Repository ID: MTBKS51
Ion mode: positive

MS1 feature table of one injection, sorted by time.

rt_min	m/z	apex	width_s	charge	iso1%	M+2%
16.74	349.290	4.8e1	10	-	-	-
16.74	833.610	4.4e1	6	-	-	-
16.74	642.569	1.4e2	9	-	-	-
16.74	638.626	1.3e2	5	-	-	-
16.74	487.372	1.2e2	17	-	-	-
16.74	467.413	1.0e2	8	-	-	-
16.74	502.420	8.6e1	5	-	-	-
16.74	394.336	8.1e1	6	-	-	-
16.74	705.514	6.4e1	5	-	-	-
16.74	730.683	5.5e1	8	-	-	-
16.74	745.575	5.4e1	5	-	-	-
16.74	407.330	5.2e1	11	-	-	-
16.74	802.598	4.7e1	7	-	-	-
16.74	382.326	4.1e1	4	-	-	-
16.74	215.126	3.7e1	7	-	-	-
16.75	591.547	1.3e2	5	-	-	-
16.75	519.445	1.2e2	4	-	-	-
16.75	674.637	1.1e2	8	1	54	-
16.75	449.371	9.9e1	9	-	-	-
16.75	555.444	8.8e1	4	-	-	-
16.75	443.327	8.1e1	19	-	-	-
16.75	462.387	7.5e1	4	-	-	-
16.75	616.452	7.4e1	6	-	-	-
16.75	697.581	7.2e1	6	-	-	-
16.75	500.400	6.1e1	2	-	-	-
16.75	730.699	5.5e1	9	-	-	-
16.75	660.471	4.8e1	8	-	-	-
16.75	733.534	4.4e1	4	-	-	-
16.76	549.490	1.5e2	5	-	-	-
16.76	619.575	1.3e2	10	-	-	-
16.76	698.594	1.2e2	7	-	-	-
16.76	581.569	1.2e2	4	-	-	-
16.76	589.529	1.1e2	7	-	-	-
16.76	423.346	9.0e1	4	-	-	-
16.76	488.401	9.0e1	6	-	-	-
16.76	533.362	5.8e1	4	-	-	-
16.76	754.641	5.0e1	2	-	-	-
16.77	605.562	1.5e2	22	-	-	-
16.77	393.306	1.5e2	12	-	-	-
16.77	635.599	1.1e2	7	-	-	-
16.77	631.570	1.0e2	15	-	-	-
16.77	527.425	9.5e1	5	-	-	-
16.77	461.369	8.7e1	8	-	-	-
16.77	706.688	7.0e1	9	-	-	-
16.77	686.534	6.2e1	3	-	-	-
16.77	570.575	5.3e1	4	-	-	-
16.77	613.166	4.8e1	3	-	-	-
16.77	428.407	3.8e1	6	-	-	-
16.78	573.457	1.5e2	3	-	-	-
16.78	563.516	1.5e2	7	-	-	-
16.78	410.347	1.4e2	28	-	-	-
16.78	544.471	1.1e2	5	-	-	-
16.78	511.485	1.1e2	16	-	-	-
16.78	699.586	9.9e1	7	-	-	-
16.78	668.580	9.4e1	7	-	-	-
16.78	217.105	7.0e1	16	-	-	-
16.78	651.642	6.7e1	5	-	-	-
16.78	716.545	6.4e1	8	-	-	-
16.78	718.692	6.1e1	3	-	-	-
16.78	611.620	6.0e1	5	-	-	-
16.78	577.387	5.6e1	9	-	-	-
16.78	745.562	5.2e1	5	-	-	-
16.78	406.334	4.2e1	6	-	-	-
16.79	609.590	1.5e2	6	-	-	-
16.79	633.584	1.4e2	7	-	-	-
16.79	485.381	1.4e2	6	1	49	-
16.79	452.398	1.2e2	8	-	-	-
16.79	371.299	1.1e2	13	-	-	-
16.79	543.432	1.1e2	4	-	-	-
16.79	516.439	1.0e2	3	-	-	-
16.79	663.623	9.9e1	3	-	-	-
16.79	489.402	9.2e1	3	-	-	-
16.79	436.380	8.0e1	5	-	-	-
16.79	597.493	7.9e1	9	-	-	-
16.79	702.670	6.7e1	5	-	-	-
16.79	403.295	6.1e1	30	-	-	-
16.79	600.526	1.4e2	4	-	-	-
16.79	850.230	1.1e2	6	1	72	66
16.79	473.362	1.0e2	19	-	-	-
16.79	643.559	9.8e1	11	-	-	-
16.79	671.562	9.3e1	8	-	-	-
16.79	625.510	6.8e1	4	-	-	-
16.79	704.517	5.2e1	9	-	-	-
16.79	291.250	4.9e1	6	-	-	-
16.79	834.608	4.1e1	4	-	-	-
16.80	676.645	1.2e2	11	-	-	-
16.80	424.367	1.2e2	5	-	-	-
16.80	335.278	1.0e2	4	-	-	-
16.80	449.378	9.6e1	12	-	-	-
16.80	397.339	6.1e1	6	-	-	-
16.81	452.406	1.2e2	5	-	-	-
16.81	423.351	1.0e2	17	-	-	-
16.81	790.582	7.2e1	9	-	-	-
16.81	497.374	5.9e1	6	-	-	-
16.81	716.530	5.8e1	3	-	-	-
16.81	458.349	4.4e1	3	-	-	-
16.81	499.501	3.8e1	3	-	-	-
16.82	607.576	1.5e2	6	-	-	-
16.82	466.420	1.4e2	21	-	-	-
16.82	445.318	1.4e2	6	-	-	-
16.82	674.639	1.0e2	5	1	61	-
16.82	672.620	9.8e1	6	-	-	-
16.82	462.396	9.1e1	9	-	-	-
16.82	677.633	7.7e1	6	-	-	-
16.82	429.315	7.3e1	7	-	-	-
16.82	711.598	6.7e1	5	-	-	-
16.82	644.474	6.1e1	3	-	-	-
16.82	419.336	5.6e1	8	-	-	-
16.82	420.355	5.1e1	4	-	-	-
16.82	832.610	4.9e1	5	-	-	-
16.82	336.290	4.6e1	5	-	-	-
16.83	698.590	1.4e2	10	-	-	-
16.83	357.258	1.2e2	13	-	-	-
16.83	678.657	1.2e2	5	-	-	-
16.83	654.570	1.1e2	15	-	-	-
16.83	599.505	1.0e2	6	-	-	-
16.83	569.569	9.0e1	19	-	-	-
16.83	435.359	6.9e1	10	-	-	-
16.83	354.285	6.4e1	24	-	-	-
16.83	661.482	5.9e1	5	-	-	-
16.83	751.499	5.2e1	3	-	-	-
16.84	537.499	1.5e2	30	-	-	-
16.84	586.512	1.5e2	5	-	-	-
16.84	684.580	1.4e2	6	-	-	-
16.84	445.312	1.3e2	4	-	-	-
16.84	638.636	1.2e2	5	1	43	-
16.84	584.498	1.2e2	6	-	-	-
16.84	598.503	1.2e2	10	-	-	-
16.84	712.604	1.0e2	8	-	-	-
16.84	515.409	8.9e1	22	-	-	-
16.84	474.391	7.4e1	15	-	-	-
16.84	484.471	7.3e1	3	-	-	-
16.84	740.635	7.0e1	7	-	-	-
16.84	426.386	6.1e1	4	-	-	-
16.84	472.373	5.6e1	9	-	-	-
16.84	382.333	4.5e1	7	-	-	-
16.85	650.623	1.5e2	4	-	-	-
16.85	664.651	1.2e2	14	-	-	-
16.85	629.562	8.0e1	4	-	-	-
16.85	448.376	7.9e1	22	-	-	-
16.85	555.556	7.7e1	8	-	-	-
16.85	519.130	4.7e1	3	-	-	-
16.85	698.600	1.2e2	5	1	71	-
16.85	479.414	1.1e2	5	-	-	-
16.85	682.607	1.0e2	4	-	-	-
16.85	502.415	9.3e1	4	-	-	-
16.85	408.351	7.6e1	9	-	-	-
16.85	422.363	7.4e1	9	-	-	-
16.85	732.697	6.4e1	6	-	-	-
16.85	689.526	6.0e1	9	-	-	-
16.85	663.462	6.0e1	5	-	-	-
16.86	523.486	1.3e2	15	-	-	-
16.86	589.523	1.3e2	10	-	-	-
16.86	686.631	1.1e2	6	-	-	-
16.86	617.565	1.0e2	6	-	-	-
16.86	499.392	9.6e1	9	-	-	-
16.86	443.330	8.4e1	15	-	-	-
16.86	611.514	7.1e1	4	-	-	-
16.86	714.668	6.5e1	5	-	-	-
16.86	550.166	6.1e1	4	-	-	-
16.86	456.440	5.8e1	3	-	-	-
16.86	402.289	5.4e1	8	-	-	-
16.86	368.310	5.2e1	6	-	-	-
16.86	551.172	4.3e1	3	-	-	-
16.86	541.132	4.2e1	4	-	-	-
16.87	609.585	1.4e2	6	-	-	-
16.87	633.595	1.0e2	5	-	-	-
16.87	654.583	9.2e1	3	-	-	-
16.87	488.405	8.6e1	8	-	-	-
16.87	596.483	7.9e1	11	-	-	-
16.87	539.416	7.3e1	4	-	-	-
16.87	402.295	6.4e1	5	-	-	-
16.87	716.683	6.4e1	10	-	-	-
16.87	659.609	6.2e1	6	-	-	-
16.87	433.349	4.9e1	14	-	-	-
16.88	493.434	1.2e2	11	-	-	-
16.88	530.444	1.1e2	4	-	-	-
16.88	463.393	1.1e2	11	-	-	-
16.88	543.440	1.0e2	8	-	-	-
16.88	405.311	6.8e1	11	-	-	-
16.88	575.404	6.5e1	6	-	-	-
16.88	291.253	4.4e1	2	-	-	-
16.89	676.631	1.4e2	4	-	-	-
16.89	561.501	1.0e2	11	-	-	-
16.89	449.367	9.2e1	2	-	-	-
16.89	486.387	6.7e1	7	-	-	-
16.89	736.659	5.9e1	6	-	-	-
16.89	434.363	5.6e1	8	-	-	-
16.89	377.304	5.3e1	6	-	-	-
16.89	395.330	5.2e1	6	-	-	-
16.89	313.234	5.2e1	5	-	-	-
16.89	742.579	4.8e1	5	-	-	-
16.90	504.443	1.3e2	8	-	-	-
16.90	645.578	1.1e2	8	-	-	-
16.90	481.438	1.1e2	8	-	-	-
16.90	637.619	1.0e2	14	-	-	-
16.90	701.566	8.4e1	3	-	-	-
16.90	616.436	6.1e1	3	-	-	-
16.90	217.108	5.5e1	4	-	-	-
16.90	336.291	4.0e1	4	-	-	-
16.90	517.434	1.2e2	6	-	-	-
16.90	273.166	9.5e1	13	-	-	-
16.90	459.340	9.5e1	8	-	-	-
16.90	702.662	7.1e1	5	-	-	-
16.90	720.713	5.5e1	6	-	-	-
16.90	403.296	5.5e1	5	-	-	-
16.91	558.484	1.4e2	47	-	-	-
16.91	495.451	1.2e2	12	-	-	-
16.91	490.418	1.1e2	23	-	-	-
16.91	465.398	1.1e2	7	-	-	-
16.91	652.644	1.0e2	7	-	-	-
16.91	447.349	9.3e1	7	-	-	-
16.91	511.492	9.0e1	4	-	-	-
16.91	540.426	8.0e1	8	-	-	-
16.91	683.580	7.7e1	5	-	-	-
16.91	653.522	7.4e1	7	-	-	-
16.91	429.309	6.7e1	5	-	-	-
16.91	489.330	6.7e1	5	-	-	-
16.91	679.666	6.4e1	4	-	-	-
16.91	744.569	6.3e1	5	-	-	-
16.91	556.575	6.3e1	3	-	-	-
16.91	514.411	5.5e1	2	-	-	-
16.92	470.458	7.4e1	6	-	-	-
16.92	665.650	7.2e1	4	-	-	-
16.93	584.493	1.5e2	6	-	-	-
16.93	629.527	1.1e2	4	-	-	-
16.93	481.428	1.0e2	9	-	-	-
16.93	599.504	1.0e2	5	-	-	-
16.93	425.373	8.0e1	9	-	-	-
16.93	699.607	7.2e1	3	-	-	-
16.94	647.592	1.4e2	4	-	-	-
16.94	688.647	1.1e2	32	-	-	-
16.94	527.431	9.0e1	4	-	-	-
16.94	737.397	6.4e1	4	-	-	-
16.94	407.331	5.8e1	9	-	-	-
16.95	789.451	1.4e2	4	-	-	-
16.95	626.542	1.3e2	7	-	-	-
16.95	498.386	1.2e2	4	-	-	-
16.95	744.417	1.2e2	5	-	-	-
16.95	849.554	1.1e2	4	-	-	-
16.95	674.635	1.1e2	2	-	-	-
16.95	567.437	1.1e2	7	-	-	-
16.95	826.529	9.7e1	3	1	75	-
16.95	692.689	8.9e1	6	-	-	-
16.95	455.367	8.7e1	3	-	-	-
16.95	759.392	7.4e1	4	-	-	-
16.95	291.251	5.1e1	4	-	-	-
16.96	663.372	1.5e2	4	1	47	-
16.96	335.274	1.4e2	23	-	-	-
16.96	712.443	1.4e2	4	-	-	-
16.96	732.449	1.3e2	4	-	-	-
16.96	725.359	1.3e2	4	-	-	-
16.96	537.507	1.2e2	4	-	-	-
16.96	817.527	1.2e2	3	-	-	-
16.96	832.571	1.1e2	3	-	-	-
16.96	773.461	1.1e2	4	-	-	-
16.96	516.430	1.0e2	5	-	-	-
16.96	734.413	1.0e2	4	-	-	-
16.96	696.608	9.4e1	5	-	-	-
16.96	661.623	8.6e1	16	-	-	-
16.96	837.528	7.3e1	2	-	-	-
16.96	733.432	6.8e1	3	-	-	-
16.96	433.346	5.5e1	20	-	-	-
16.96	697.370	5.3e1	4	-	-	-
16.96	761.209	5.1e1	5	-	-	-
16.96	568.455	1.3e2	11	-	-	-
16.96	805.430	1.2e2	5	1	44	-
16.96	650.526	8.4e1	4	-	-	-
16.96	706.423	5.2e1	3	-	-	-
16.97	664.648	1.2e2	4	-	-	-
16.97	1086.831	9.2e1	3	-	-	-
16.97	718.675	6.8e1	3	-	-	-
16.97	611.614	6.0e1	3	-	-	-
16.97	952.581	6.0e1	4	-	-	-
16.97	732.691	5.1e1	4	-	-	-
16.97	349.288	4.6e1	11	-	-	-
16.97	382.328	4.4e1	5	-	-	-
16.98	488.397	8.7e1	3	-	-	-
16.98	700.659	7.6e1	4	-	-	-
16.98	730.683	6.0e1	7	-	-	-
16.98	417.313	5.7e1	6	-	-	-
16.98	397.336	5.2e1	4	-	-	-
16.99	603.536	1.5e2	6	-	-	-
16.99	624.620	1.4e2	8	-	-	-
16.99	702.193	1.3e2	5	-	-	-
16.99	703.197	9.7e1	4	-	-	-
16.99	595.483	8.6e1	5	-	-	-
16.99	704.195	8.3e1	3	-	-	-
17.00	687.617	7.9e1	5	-	-	-
17.00	542.554	4.9e1	13	-	-	-
17.01	175.148	4.3e1	2	-	-	-
17.01	521.466	1.5e2	14	-	-	-
17.01	649.625	1.3e2	5	-	-	-
17.01	547.484	1.2e2	10	-	-	-
17.01	690.666	1.2e2	6	-	-	-
17.01	322.308	9.0e1	4	-	-	-
17.01	666.669	8.1e1	5	-	-	-
17.01	193.159	6.4e1	4	-	-	-
17.01	514.523	5.8e1	4	-	-	-
17.02	613.501	1.5e2	5	-	-	-
17.02	312.323	1.5e2	4	-	-	-
17.02	509.469	1.5e2	15	-	-	-
17.02	517.431	1.5e2	15	-	-	-
17.02	512.400	1.4e2	33	-	-	-
17.02	647.608	1.4e2	9	-	-	-
17.02	643.541	1.4e2	5	-	-	-
17.02	527.421	1.4e2	29	-	-	-
17.02	503.420	1.4e2	6	-	-	-
17.02	626.532	1.4e2	6	-	-	-
17.02	682.605	1.3e2	3	-	-	-
17.02	366.319	1.3e2	5	-	-	-
17.02	475.386	1.3e2	52	-	-	-
17.02	406.323	1.1e2	5	-	-	-
17.02	697.602	1.0e2	5	-	-	-
17.02	611.513	9.7e1	4	-	-	-
17.02	583.483	9.2e1	5	-	-	-
17.02	653.557	8.9e1	4	-	-	-
17.02	669.559	8.8e1	5	-	-	-
17.02	407.333	8.2e1	4	-	-	-
17.02	426.390	8.2e1	16	-	-	-
17.02	555.551	8.0e1	9	-	-	-
17.02	609.485	7.7e1	7	-	-	-
17.02	788.590	7.2e1	5	-	-	-
17.02	570.585	6.7e1	20	-	-	-
17.02	497.377	4.9e1	5	-	-	-
17.02	499.500	4.4e1	4	-	-	-
17.03	654.579	1.5e2	9	-	-	-
17.03	598.514	1.4e2	2	-	-	-
17.03	490.424	1.4e2	43	-	-	-
17.03	476.407	1.4e2	27	-	-	-
17.03	559.474	1.3e2	18	-	-	-
17.03	479.420	1.3e2	13	-	-	-
17.03	599.497	1.3e2	11	-	-	-
17.03	678.673	1.3e2	4	-	-	-
17.03	491.415	1.2e2	8	-	-	-
17.03	688.645	1.2e2	3	-	-	-
17.03	746.556	1.2e2	7	1	63	-
17.03	641.540	1.1e2	9	-	-	-
17.03	655.539	1.0e2	5	-	-	-
17.03	502.420	9.9e1	11	-	-	-
17.03	514.418	9.8e1	20	-	-	-
17.03	453.403	9.8e1	25	-	-	-
17.03	702.668	9.7e1	39	-	-	-
17.03	956.605	9.4e1	6	-	-	-
17.03	499.387	9.0e1	6	-	-	-
17.03	435.361	8.8e1	23	-	-	-
17.03	408.355	8.6e1	8	-	-	-
17.03	556.561	8.4e1	8	-	-	-
17.03	740.652	8.3e1	5	-	-	-
17.03	928.549	8.2e1	6	-	-	-
17.03	716.674	8.1e1	5	-	-	-
17.03	660.486	7.7e1	14	-	-	-
17.03	429.315	7.4e1	4	-	-	-
17.03	784.642	6.3e1	4	-	-	-
17.03	457.347	6.2e1	8	-	-	-
17.03	513.515	6.1e1	10	-	-	-
17.03	431.328	5.7e1	8	-	-	-
17.03	500.501	4.7e1	6	-	-	-
17.04	512.407	1.5e2	9	-	-	-
17.04	657.553	1.5e2	13	-	-	-
17.04	505.430	1.5e2	17	-	-	-
17.04	544.469	1.5e2	20	-	-	-
17.04	509.473	1.4e2	7	-	-	-
17.04	516.436	1.4e2	39	-	-	-
17.04	450.392	1.4e2	38	-	-	-
17.04	519.452	1.4e2	31	-	-	-
17.04	379.301	1.4e2	98	-	-	-
17.04	461.373	1.3e2	12	-	-	-
17.04	477.405	1.3e2	10	-	-	-
17.04	366.315	1.3e2	18	-	-	-
17.04	463.386	1.2e2	11	-	-	-
17.04	686.627	1.2e2	7	-	-	-
17.04	437.372	1.1e2	32	-	-	-
17.04	436.378	1.1e2	21	-	-	-
17.04	473.363	1.0e2	14	-	-	-
17.04	474.388	9.9e1	18	-	-	-
17.04	713.609	9.5e1	8	-	-	-
17.04	489.403	9.5e1	10	-	-	-
17.04	489.326	8.2e1	5	-	-	-
17.04	456.437	7.5e1	3	-	-	-
17.04	754.660	7.5e1	5	-	-	-
17.04	716.531	6.3e1	4	-	-	-
17.04	693.684	6.3e1	12	-	-	-
17.04	611.171	5.8e1	8	-	-	-
17.05	758.204	1.5e2	19	1	77	66
17.05	519.448	1.4e2	14	-	-	-
17.05	465.402	1.2e2	11	-	-	-
17.05	759.200	1.1e2	15	-	-	-
17.05	499.396	1.1e2	5	-	-	-
17.05	515.415	1.1e2	13	-	-	-
17.05	726.621	1.1e2	14	-	-	-
17.05	555.450	9.8e1	5	-	-	-
17.05	596.483	8.6e1	12	-	-	-
17.05	720.684	7.5e1	5	-	-	-
17.05	471.357	7.3e1	15	-	-	-
17.05	730.699	6.9e1	11	-	-	-
17.05	420.349	6.2e1	13	-	-	-
17.05	933.495	6.0e1	7	-	-	-
17.05	511.384	5.8e1	5	-	-	-
17.05	577.391	5.2e1	3	-	-	-
